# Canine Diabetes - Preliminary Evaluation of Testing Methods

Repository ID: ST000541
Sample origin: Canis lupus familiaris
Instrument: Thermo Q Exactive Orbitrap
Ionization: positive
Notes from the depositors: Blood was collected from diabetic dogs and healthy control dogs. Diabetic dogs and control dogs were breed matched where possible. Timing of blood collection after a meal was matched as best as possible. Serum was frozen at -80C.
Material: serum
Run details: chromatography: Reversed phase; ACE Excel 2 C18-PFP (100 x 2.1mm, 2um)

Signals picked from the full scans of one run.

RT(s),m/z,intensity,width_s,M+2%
751,89.5066,1.1e6,3,-
751,236.1057,1.8e5,2,-
751,228.1196,8.1e5,2,-
751,448.3366,3.5e5,10,-
751,423.2953,2.6e5,2,-
751,405.2847,2.0e5,2,-
752,84.0637,4.9e5,5,-
752,768.5369,4.8e5,2,13
752,256.2264,3.7e5,14,-
752,257.6191,3.3e5,2,-
752,543.8986,2.3e5,10,-
752,419.2999,2.1e5,2,-
752,773.4920,3.7e5,2,14
752,97.0760,2.9e5,174,-
752,258.6168,1.6e5,2,-
752,616.4439,2.1e5,10,-
753,468.3076,9.8e5,3,5
754,199.1688,8.0e5,3,-
754,111.1165,4.8e5,2,-
754,209.1531,7.3e5,3,-
754,217.1793,2.4e5,3,-
754,521.3833,3.3e5,10,-
754,502.2920,2.0e5,4,-
755,89.5066,1.1e6,3,-
755,521.8853,2.0e5,10,-
755,91.5044,9.2e5,10,-
755,616.9456,1.6e5,9,-
756,179.1062,1.2e6,3,-
756,89.5066,1.1e6,2,-
757,89.0081,4.0e5,5,-
757,426.3233,1.9e5,9,-
757,219.1123,3.1e5,2,-
757,263.1019,2.4e5,2,-
757,341.1462,1.7e5,2,-
757,99.0138,1.6e5,5,-
758,494.3232,3.9e5,3,8
759,89.5066,1.2e6,2,-
759,278.6385,2.6e5,3,-
759,287.6245,1.6e5,2,-
759,518.3233,1.2e6,2,-
759,104.1068,3.2e5,7,-
760,89.5066,1.1e6,2,-
760,290.2083,3.2e5,2,-
760,268.2264,2.7e5,2,-
760,542.3232,4.9e5,2,-
761,594.4313,2.3e5,11,-
761,499.3708,3.4e5,9,-
761,180.1015,3.9e5,2,-
761,89.0081,3.9e5,2,-
762,219.1949,1.8e5,3,-
762,572.9196,1.6e5,9,-
762,512.3337,2.2e5,2,-
763,368.2786,2.7e5,2,-
764,89.5066,1.2e6,2,-
764,89.0081,4.5e5,3,-
764,82.0221,2.3e5,22,-
764,544.3384,2.2e5,7,-
765,502.2922,2.0e5,3,-
765,477.3575,2.5e5,9,-
765,572.4174,2.2e5,10,-
765,208.0984,8.3e5,2,-
765,197.1531,1.8e5,6,-
766,437.1925,4.2e5,2,-
766,84.0637,4.1e5,9,-
766,415.2111,1.9e5,2,-
766,110.9891,1.7e5,23,-
766,89.5066,1.2e6,5,-
766,299.2572,2.7e5,2,-
766,281.2467,2.3e5,2,-
767,104.1068,4.0e5,6,-
767,165.0907,2.1e5,3,-
767,516.3052,3.0e5,3,-
767,321.2050,2.1e5,3,-
768,89.0081,4.5e5,4,-
768,275.6249,3.1e5,3,-
768,99.0138,1.8e5,11,-
768,197.5365,1.5e5,3,-
768,266.6384,5.1e5,3,-
769,550.4054,2.2e5,9,-
770,89.0081,4.5e5,1,-
770,84.0637,3.9e5,2,-
771,227.1999,1.8e5,2,-
771,89.5066,1.2e6,2,-
771,223.1322,1.6e5,2,-
771,89.0081,4.4e5,3,-
772,181.9879,2.9e5,88,-
772,478.2920,1.0e6,2,-
772,455.3444,1.9e5,7,-
773,199.1688,1.7e5,8,-
773,251.1635,2.0e5,2,-
773,528.3910,1.8e5,10,-
773,277.2365,1.8e5,3,-
774,294.2630,2.2e5,3,-
774,89.5066,1.3e6,2,-
774,109.0225,7.6e5,92,-
774,299.2185,2.2e5,2,-
774,92.5032,1.6e5,3,-
774,502.2918,1.2e6,2,5
774,89.0081,4.7e5,1,-
774,270.6227,2.1e5,2,-
774,279.6092,1.6e5,2,-
774,89.5066,1.3e6,1,-
774,111.0510,1.8e5,33,-
776,410.7607,1.7e5,41,-
776,89.5066,1.1e6,3,-
776,110.9887,1.9e5,2,-
776,70.0125,2.2e5,13,-
776,91.0084,2.0e5,38,-
777,219.1375,4.8e5,3,-
777,317.2677,4.7e5,3,-
777,339.2497,2.2e5,2,-
777,229.1213,1.8e5,2,-
777,281.2468,6.4e5,2,-
777,230.2473,5.3e5,3,-
777,228.1238,4.4e5,3,-
777,233.2105,2.8e5,2,-
777,185.1532,2.7e5,7,-
777,255.1924,2.5e5,2,-
778,287.6326,7.1e5,3,-
778,484.3847,1.7e5,5,-
778,289.6303,6.3e5,3,-
778,287.1342,2.5e5,2,-
778,184.0732,2.1e5,3,-
778,299.1341,1.7e5,3,-
779,291.6462,1.2e6,3,-
779,300.6326,1.1e6,3,-
779,566.3206,1.0e6,3,-
779,89.5066,1.0e6,1,-
779,301.6304,4.7e5,3,-
779,299.6327,3.7e5,3,-
779,568.3369,2.0e5,3,-
779,233.1894,4.0e5,2,-
780,89.5066,1.1e6,1,-
780,440.3574,2.8e5,5,-
781,250.1179,5.3e5,2,-
781,99.0138,1.7e5,11,-
781,110.9902,1.8e5,6,-
782,91.0084,2.0e5,10,-
782,258.6228,7.6e5,2,-
782,267.6091,6.4e5,2,-
782,266.6090,3.7e5,2,-
782,259.1896,2.5e5,2,-
782,526.2919,2.5e5,3,-
782,500.2735,2.4e5,2,-
782,279.1358,1.6e5,2,-
782,482.3232,7.9e5,3,6
782,279.6092,4.6e5,2,-
782,89.0081,4.6e5,1,-
782,270.6227,4.3e5,3,-
782,268.6067,2.4e5,3,-
782,804.5498,2.2e5,9,-
782,278.6092,1.9e5,2,-
782,92.5031,1.7e5,2,-
782,165.1131,1.7e5,99,-
782,280.6068,1.7e5,2,-
783,401.2866,1.5e5,5,-
783,396.3310,3.9e5,6,-
783,197.1895,1.8e5,10,-
784,89.0081,4.3e5,5,-
784,89.5066,1.2e6,3,-
784,70.0124,1.6e5,2,-
785,209.1531,8.4e5,2,-
785,352.3057,4.4e5,5,-
786,357.2603,2.1e5,6,-
786,292.6488,1.7e5,3,-
786,335.2779,1.9e5,5,-
786,84.0574,1.6e5,1,-
786,568.3380,8.7e5,3,-
786,572.2998,1.8e5,3,-
786,301.6303,1.0e6,3,-
786,299.6326,1.0e6,3,-
786,299.1341,4.3e5,3,-
787,560.2980,5.8e5,3,-
787,290.6297,3.8e5,3,-
787,539.8126,2.1e5,3,-
787,120.0253,6.4e5,4,-
787,551.3122,3.8e5,3,-
787,547.2989,2.2e5,3,-
787,280.1479,1.3e6,4,-
787,287.1341,8.1e5,4,-
787,548.2988,5.2e5,3,-
787,121.0231,2.5e5,4,-
787,559.2987,2.1e5,3,-
788,288.1341,6.6e5,4,-
788,539.3115,3.9e5,3,-
788,528.3082,1.8e5,3,-
788,239.1272,6.7e5,2,-
788,197.1532,2.2e5,3,-
788,295.1894,3.0e5,3,-
789,104.1068,7.3e5,7,-
789,291.2522,2.6e5,4,-
789,313.2343,2.4e5,7,-
789,308.2787,3.9e5,3,-
789,263.1998,1.7e5,2,-
789,89.5066,1.0e6,4,-
789,92.5031,1.7e5,3,-
790,89.0081,4.7e5,2,-
790,431.3147,1.7e5,2,-
790,82.0221,1.6e5,13,-
790,89.5066,1.1e6,1,-
790,228.2680,5.2e5,6,-
790,70.0125,1.9e5,24,-
791,89.0081,5.1e5,1,-
791,92.5032,1.8e5,2,-
791,297.2416,2.0e5,2,-
791,110.9883,1.9e5,3,-
791,440.3573,1.7e5,3,-
792,91.0084,2.2e5,6,-
792,571.3578,1.9e5,3,-
792,111.5187,5.2e5,74,-
792,167.9982,1.7e5,110,-
793,570.3543,5.9e5,3,-
793,199.1688,3.8e5,3,-
793,89.5066,1.3e6,3,-
793,104.0302,4.4e5,23,-
794,89.0081,5.4e5,5,-
794,396.3310,2.0e5,3,-
794,102.5323,2.4e5,23,-
795,454.2917,4.2e5,2,-
795,508.3388,2.8e5,3,-
795,140.0679,1.1e6,12,-
795,528.3074,4.6e5,2,-
795,125.9859,2.9e5,23,-
796,255.2310,3.7e5,2,-
796,116.5240,2.6e5,24,-
796,91.0083,2.2e5,2,-
796,99.0138,1.6e5,10,-
797,89.5066,1.2e6,1,-
797,92.5032,2.0e5,19,-
797,89.0081,6.1e5,2,-
797,97.5144,2.0e5,24,-
797,193.5035,1.6e5,23,-
797,110.9899,2.1e5,5,-
798,352.3065,2.6e5,3,-
798,91.0084,2.5e5,6,-
799,302.3044,6.8e5,3,-
799,546.3540,3.7e5,4,7
799,89.5066,1.2e6,1,-
799,410.7607,1.9e5,23,-
800,304.6539,2.8e5,3,-
800,313.6401,4.4e5,3,-
800,314.6378,1.8e5,3,-
800,592.3363,3.0e5,2,-
800,110.9900,2.1e5,5,-
800,89.0081,5.5e5,3,-
800,313.2347,1.9e5,7,-
801,308.2785,2.4e5,4,-
801,267.1711,2.8e5,2,-
801,291.2521,1.7e5,4,-
801,318.6568,1.5e5,3,-
801,297.1458,1.2e6,3,-
801,298.1434,4.7e5,3,-
802,518.3205,1.2e6,3,-
802,288.1594,7.2e5,3,-
802,89.0081,5.2e5,1,-
802,296.1458,4.7e5,3,-
802,295.6473,2.3e5,3,-
802,267.6457,2.2e5,3,-
802,184.0731,1.9e5,3,-
803,317.6589,3.6e5,3,-
803,370.2941,5.2e5,3,5
803,258.2784,1.7e5,3,-
803,167.0700,1.1e6,3,-
804,295.2260,2.0e5,2,-
804,89.0081,5.7e5,2,-
804,98.0136,1.2e6,25,-
804,223.9877,4.0e5,196,-
804,91.0084,2.5e5,7,-
805,89.5066,1.2e6,5,-
805,110.9879,1.9e5,3,-
805,119.0134,1.6e5,24,-
805,124.0868,1.1e6,23,-
805,396.3311,2.1e5,2,-
805,419.7474,1.5e5,23,-
806,296.6352,2.4e5,2,-
807,111.0505,2.2e5,13,-
807,480.3075,2.9e5,3,-
807,292.6539,2.0e5,3,-
807,568.3363,2.0e5,3,-
807,302.6381,1.6e5,3,-
808,89.0081,5.1e5,1,-
808,301.6404,4.0e5,3,-
808,110.9892,2.2e5,4,-
808,141.9831,1.6e5,25,-
808,89.0081,5.1e5,1,-
810,94.0451,4.2e5,1,-
810,528.3073,1.6e5,2,-
810,352.3053,8.9e5,2,3
810,357.2602,4.4e5,2,-
810,335.2781,3.8e5,2,-
810,804.5498,2.5e5,13,-
810,214.2524,7.4e5,3,-
810,89.0081,5.2e5,2,-
810,111.0532,1.6e5,1,-
810,89.5066,1.0e6,1,-
810,91.0084,2.4e5,2,-
811,89.0081,3.6e5,2,-
811,104.1068,6.7e5,7,-
812,89.5065,7.7e5,2,-
812,167.0335,2.6e5,2,-
812,298.1434,9.4e5,5,-
812,279.1584,4.3e5,2,-
812,149.0230,2.6e5,3,-
812,318.1607,8.4e5,5,-
812,295.6474,7.3e5,4,-
812,85.0759,2.2e5,1,-
812,496.6285,2.2e5,2,-
812,318.6568,1.0e6,4,-
812,515.3112,6.0e5,3,-
812,523.2989,4.4e5,3,-
812,313.2340,3.8e5,3,-
812,496.0562,2.5e5,2,-
812,772.9630,2.4e5,2,-
812,771.9670,2.2e5,3,-
812,268.1476,1.9e5,5,-
812,304.6529,1.6e5,3,-
813,291.2521,5.4e5,2,-
813,297.1647,3.7e5,3,-
813,522.7986,2.3e5,3,-
813,308.2786,7.9e5,3,-
813,120.0254,7.1e5,4,-
813,496.6428,2.1e5,2,-
813,307.1490,6.6e5,3,-
813,121.0231,3.5e5,4,-
813,84.0575,1.9e5,4,-
813,496.0337,1.8e5,4,-
813,288.6611,4.7e5,5,-
813,525.7992,3.9e5,3,-
813,298.6448,3.3e5,5,-
813,316.6593,2.9e5,4,-
813,276.6517,2.4e5,3,-
813,308.6726,1.8e5,4,-
813,316.1600,1.7e5,4,-
813,772.4663,1.6e5,3,-
813,297.6473,7.9e5,5,-
813,267.6457,7.0e5,5,-
813,570.3538,4.6e5,3,-
814,89.0081,3.7e5,1,-
815,199.1688,6.0e5,3,-
815,289.6407,2.7e5,3,-
815,530.3224,2.1e5,3,-
815,81.5204,1.0e6,3,-
816,444.3077,2.1e5,2,-
816,421.2311,1.2e6,2,-
816,91.0083,2.2e5,4,-
816,89.0081,5.2e5,2,-
817,81.5204,1.2e6,1,-
818,269.2082,2.5e5,3,-
818,89.0081,5.3e5,2,-
818,247.2261,3.1e5,2,-
818,81.5204,1.3e6,1,-
818,116.5240,2.5e5,42,-
818,91.0084,2.5e5,6,-
818,289.1299,1.9e5,3,-
818,89.5066,1.1e6,5,-
818,195.9930,6.0e5,128,-
818,94.0451,4.1e5,30,-
819,140.0679,5.5e5,6,-
819,92.5032,2.2e5,5,-
819,111.0512,2.1e5,3,-
819,410.7608,1.9e5,40,-
820,81.5204,1.2e6,7,-
820,109.0226,6.5e5,29,-
820,89.5066,1.1e6,3,-
820,89.0081,5.2e5,4,-
820,110.9889,2.3e5,4,-
821,170.0961,4.6e5,2,-
821,572.3698,4.9e5,3,9
821,85.0760,4.2e5,2,-
821,281.2468,4.5e5,2,-
822,299.2572,2.9e5,3,-
823,89.5066,9.3e5,2,-
823,89.0081,4.9e5,1,-
823,530.3233,4.3e5,2,-
824,85.0760,3.0e5,1,-
824,121.0232,1.7e5,5,-
824,288.6405,1.1e6,4,-
824,104.1068,6.7e5,5,-
824,311.1512,5.4e5,4,-
824,550.3139,3.4e5,3,-
824,291.6377,1.9e5,4,-
824,290.6380,1.0e6,4,-
824,288.1421,5.2e5,4,-
824,84.0637,6.3e5,9,-
825,301.1673,2.7e5,4,-
825,89.5066,8.6e5,1,-
825,85.0760,4.4e5,1,-
825,125.5294,1.7e5,75,-
825,89.5066,8.4e5,1,-
826,111.0509,2.4e5,7,-
826,92.5031,2.1e5,7,-
826,110.9876,2.0e5,1,-
826,482.3596,1.0e6,4,-
826,81.5204,1.0e6,1,-
826,89.5066,1.0e6,1,-
826,89.0081,5.9e5,4,-
827,111.5187,5.9e5,8,-
827,279.1009,3.7e5,2,-
827,251.0695,1.6e5,2,-
827,91.0084,2.7e5,5,-
